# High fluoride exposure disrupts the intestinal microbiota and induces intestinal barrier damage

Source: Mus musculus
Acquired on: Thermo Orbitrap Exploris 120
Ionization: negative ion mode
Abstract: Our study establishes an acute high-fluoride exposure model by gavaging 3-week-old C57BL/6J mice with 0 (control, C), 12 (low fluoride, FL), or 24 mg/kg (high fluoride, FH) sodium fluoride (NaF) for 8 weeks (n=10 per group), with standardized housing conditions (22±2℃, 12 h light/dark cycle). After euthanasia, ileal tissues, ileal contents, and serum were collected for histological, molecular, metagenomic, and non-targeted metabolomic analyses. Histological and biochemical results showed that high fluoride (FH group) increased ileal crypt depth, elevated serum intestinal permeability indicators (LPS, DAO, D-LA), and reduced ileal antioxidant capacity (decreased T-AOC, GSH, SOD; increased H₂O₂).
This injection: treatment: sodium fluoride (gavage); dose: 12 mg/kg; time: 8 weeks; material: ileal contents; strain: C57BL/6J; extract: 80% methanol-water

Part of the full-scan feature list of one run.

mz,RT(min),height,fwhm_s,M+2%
100.9291,6.19,4.5e5,5,-
422.1993,6.19,4.3e5,2,-
548.2960,6.20,7.2e5,4,-
626.2389,6.20,4.1e5,3,39
580.2336,6.21,2.4e6,4,11
468.3110,6.21,1.7e6,2,6
607.3839,6.21,1.5e6,3,-
400.2848,6.21,1.0e6,2,-
257.2116,6.22,3.9e5,2,-
609.3996,6.23,6.6e5,2,-
295.2271,6.23,8.3e5,3,-
406.2952,6.23,6.0e5,2,-
439.2510,6.24,9.4e5,12,-
376.2852,6.24,8.2e5,2,-
374.2690,6.24,3.0e6,2,-
474.1941,6.24,5.3e5,2,-
934.5906,6.25,6.2e5,28,-
100.9292,6.25,4.6e5,7,-
450.1942,6.27,1.5e6,2,-
418.2952,6.27,1.2e6,2,-
386.2454,6.27,6.4e5,2,26
98.9389,6.28,2.9e6,15,-
668.2859,6.28,6.3e5,5,-
511.1108,6.28,4.0e5,3,80
595.3838,6.28,1.4e6,4,-
762.5723,6.28,7.4e5,12,12
368.2795,6.29,2.7e6,2,-
569.3642,6.29,1.8e6,5,-
640.2909,6.29,9.4e5,5,13
468.2046,6.29,8.3e5,3,-
558.3321,6.29,4.7e5,5,-
271.2271,6.30,5.7e5,3,-
362.2689,6.30,1.1e6,2,-
459.3104,6.31,5.0e5,3,-
356.2795,6.31,4.8e5,3,-
548.2098,6.31,9.4e5,2,10
521.3103,6.32,3.7e5,2,-
593.3683,6.33,7.1e5,3,-
384.2566,6.33,3.7e5,2,-
458.2723,6.34,2.3e6,2,-
558.1977,6.34,7.9e5,2,-
414.3003,6.35,1.6e6,2,-
621.3994,6.35,1.5e6,3,9
524.2098,6.35,1.3e6,2,12
460.2610,6.35,4.2e5,2,43
117.9284,6.36,3.2e6,7,-
430.1442,6.36,4.3e5,3,-
430.3314,6.36,3.9e5,4,-
705.3651,6.36,3.6e5,2,36
411.3832,6.36,3.6e5,12,-
420.1153,6.36,1.4e6,2,40
462.0576,6.36,1.4e6,2,79
443.3003,6.36,1.1e6,2,-
449.1468,6.36,6.9e5,3,39
301.2164,6.36,5.9e5,2,-
748.5668,6.36,5.8e5,42,-
686.3628,6.36,4.3e5,2,-
528.1994,6.36,3.6e5,4,-
102.9376,6.37,4.6e5,24,-
687.5193,6.37,1.4e6,4,13
356.1856,6.38,1.9e6,2,-
390.3002,6.38,1.2e6,2,-
100.9290,6.38,5.1e5,8,-
544.2361,6.38,9.0e5,2,10
512.2982,6.38,3.6e5,2,-
469.3146,6.39,4.2e5,3,-
312.2536,6.39,6.1e5,2,-
453.1938,6.41,7.5e5,3,-
100.9291,6.41,6.2e5,4,-
471.3104,6.41,5.9e5,3,-
426.3003,6.41,2.1e6,2,5
389.2452,6.41,3.5e5,3,-
565.2341,6.42,5.6e5,3,-
526.2257,6.42,6.0e5,2,-
570.1745,6.42,5.6e5,2,50
374.2690,6.42,5.6e5,2,-
487.3267,6.42,4.6e5,2,-
534.1975,6.43,2.0e6,2,10
747.5637,6.43,1.1e6,49,-
852.6316,6.43,6.3e5,26,-
464.3132,6.43,6.1e5,5,-
470.2487,6.43,5.9e5,2,41
586.5043,6.43,5.1e5,9,-
382.2951,6.43,2.9e6,2,-
862.6605,6.43,2.2e6,31,18
482.2205,6.43,8.0e5,2,-
611.4070,6.43,6.6e5,7,36
376.2847,6.43,6.3e5,2,-
559.3994,6.43,4.6e5,6,-
658.4342,6.43,3.7e5,7,-
621.4359,6.44,2.3e6,6,10
396.1153,6.44,2.0e6,2,31
438.0578,6.44,1.8e6,2,97
205.8392,6.44,7.0e5,2,-
638.3634,6.44,6.2e5,2,-
375.1468,6.44,5.9e5,2,-
442.0512,6.44,5.9e5,2,-
716.5948,6.44,4.8e5,17,-
279.7663,6.44,4.7e5,3,-
576.4753,6.44,4.7e5,4,33
207.8362,6.44,4.6e5,2,-
277.7694,6.44,3.8e5,11,-
530.1960,6.44,3.8e5,3,-
297.2428,6.44,4.6e5,3,-
169.8336,6.44,3.9e5,13,-
626.5354,6.44,3.6e5,9,-
853.6352,6.44,3.5e5,20,-
100.9290,6.45,8.5e5,6,-
102.9376,6.45,5.4e5,10,-
334.2510,6.45,5.2e5,2,-
446.2490,6.46,1.2e6,2,35
546.1739,6.46,7.2e5,2,34
571.1138,6.46,6.6e5,2,92
100.9297,6.46,5.6e5,2,-
478.2598,6.46,4.0e5,2,-
351.2017,6.46,2.6e6,2,7
497.2762,6.46,6.0e5,3,-
353.1730,6.46,5.5e5,2,41
317.1965,6.46,5.2e5,2,-
305.1965,6.46,4.3e5,2,-
144.9170,6.46,3.7e5,3,-
451.2722,6.47,4.9e5,4,-
935.5934,6.47,4.1e5,33,-
339.2142,6.49,7.7e5,3,-
369.3363,6.50,8.1e5,12,-
466.3289,6.50,6.9e5,8,-
371.1520,6.50,2.3e6,3,6
438.2769,6.50,6.4e5,2,27
453.1938,6.51,2.3e6,2,7
502.2255,6.51,1.4e6,2,-
438.1942,6.51,1.1e6,2,-
553.1189,6.51,5.8e5,2,13
374.2456,6.51,4.5e5,2,-
468.2848,6.51,3.8e5,5,28
473.3260,6.51,1.3e6,3,-
514.1100,6.51,5.6e5,3,74
510.2767,6.52,1.4e6,2,37
542.2877,6.52,5.8e5,2,-
400.2846,6.54,2.0e6,3,-
326.2692,6.54,4.3e5,3,-
500.2099,6.55,5.4e5,3,-
411.3468,6.55,7.1e5,21,-
488.0734,6.55,2.2e6,3,99
414.2769,6.55,1.3e6,2,35
806.5981,6.55,1.1e6,7,-
467.2820,6.55,1.1e6,6,-
100.9290,6.55,9.0e5,3,-
492.0670,6.55,7.4e5,3,-
100.9298,6.55,6.7e5,4,-
102.9376,6.55,6.1e5,1,-
661.4673,6.55,5.1e5,7,-
395.2194,6.55,3.8e5,2,-
100.9063,6.55,3.8e5,1,-
100.9593,6.55,3.5e5,1,-
540.2410,6.56,2.1e6,2,11
425.1625,6.56,2.0e6,2,-
446.1309,6.56,1.8e6,3,29
327.1261,6.56,1.5e6,2,-
738.3939,6.56,7.2e5,2,26
476.2951,6.56,6.6e5,2,60
475.1625,6.56,5.9e5,4,-
655.4716,6.56,4.8e5,2,-
757.3970,6.56,4.6e5,2,41
138.8898,6.56,3.6e5,11,-
313.8355,6.56,5.3e5,15,-
165.0188,6.56,4.1e5,3,-
413.3627,6.56,4.1e5,7,-
798.5558,6.56,3.9e5,4,-
616.2052,6.57,3.8e5,3,90
366.3003,6.58,5.2e5,3,-
153.8682,6.58,9.9e5,10,-
360.2663,6.59,5.3e5,3,35
244.8480,6.59,5.2e5,11,-
370.2952,6.60,3.7e5,3,-
155.8652,6.60,7.1e5,11,-
605.4048,6.61,4.2e5,4,-
486.2771,6.61,9.8e5,3,32
518.2876,6.61,7.6e5,2,-
611.1414,6.61,5.2e5,2,73
513.2900,6.61,3.6e5,8,-
961.6089,6.62,5.2e5,16,-
100.9298,6.62,4.6e5,3,-
436.2881,6.62,6.3e5,2,-
437.3625,6.62,8.4e5,12,-
297.2428,6.62,5.0e5,3,-
960.6062,6.64,7.0e5,18,-
579.3891,6.64,6.9e5,3,-
476.3153,6.65,7.0e5,2,-
100.9282,6.65,6.2e5,6,-
423.3257,6.66,1.4e6,5,-
352.2846,6.66,1.5e6,3,-
918.6476,6.67,3.8e5,3,-
587.1417,6.67,7.7e5,2,80
545.1995,6.67,5.7e5,2,-
843.6240,6.67,5.6e5,2,-
853.6070,6.68,2.7e6,2,22
494.2874,6.68,1.7e6,3,-
489.2958,6.68,1.2e6,2,-
832.4866,6.68,5.6e5,9,-
534.2519,6.68,3.7e5,2,-
